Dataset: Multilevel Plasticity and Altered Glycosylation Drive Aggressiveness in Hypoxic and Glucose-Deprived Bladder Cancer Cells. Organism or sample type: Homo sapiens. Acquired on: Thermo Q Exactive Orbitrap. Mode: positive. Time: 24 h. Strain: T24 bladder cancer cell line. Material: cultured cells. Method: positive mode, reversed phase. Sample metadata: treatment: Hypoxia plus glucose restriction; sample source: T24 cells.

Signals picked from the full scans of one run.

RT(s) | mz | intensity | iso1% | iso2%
528 | 134.060 | 2.4e5 | - | -
528 | 290.645 | 2.0e5 | - | -
528 | 136.012 | 1.8e5 | - | -
528 | 136.031 | 1.8e5 | - | -
528 | 287.034 | 1.4e5 | - | -
528 | 284.166 | 1.2e5 | - | -
528 | 419.113 | 1.2e5 | - | -
528 | 307.138 | 1.1e5 | - | -
528 | 352.248 | 9.4e4 | - | -
528 | 482.420 | 9.4e4 | - | -
529 | 207.571 | 1.9e5 | - | -
529 | 324.217 | 1.8e5 | - | -
529 | 546.502 | 9.9e4 | - | -
529 | 744.552 | 9.4e4 | - | -
529 | 186.222 | 6.1e4 | - | -
530 | 273.185 | 3.2e5 | - | -
530 | 205.073 | 1.1e5 | - | -
530 | 205.094 | 8.4e4 | - | -
530 | 165.091 | 7.7e4 | - | -
530 | 482.324 | 7.3e4 | - | -
530 | 562.318 | 6.2e4 | - | -
532 | 142.976 | 8.8e4 | - | -
532 | 172.115 | 8.8e4 | - | -
532 | 126.990 | 5.9e4 | - | -
532 | 141.037 | 5.8e4 | - | -
532 | 207.159 | 5.3e4 | - | -
532 | 716.520 | 5.1e4 | - | -
532 | 109.011 | 5.1e4 | - | -
533 | 228.232 | 1.1e5 | - | -
533 | 537.166 | 6.8e4 | - | -
533 | 128.019 | 6.1e4 | - | -
533 | 225.029 | 5.5e4 | - | -
533 | 237.185 | 4.9e4 | - | -
534 | 399.769 | 9.5e4 | - | -
534 | 198.978 | 6.6e4 | - | -
534 | 558.503 | 4.6e4 | - | -
534 | 442.441 | 4.3e4 | - | -
536 | 184.003 | 2.2e5 | - | -
536 | 297.242 | 7.9e4 | - | -
536 | 279.231 | 7.4e4 | - | -
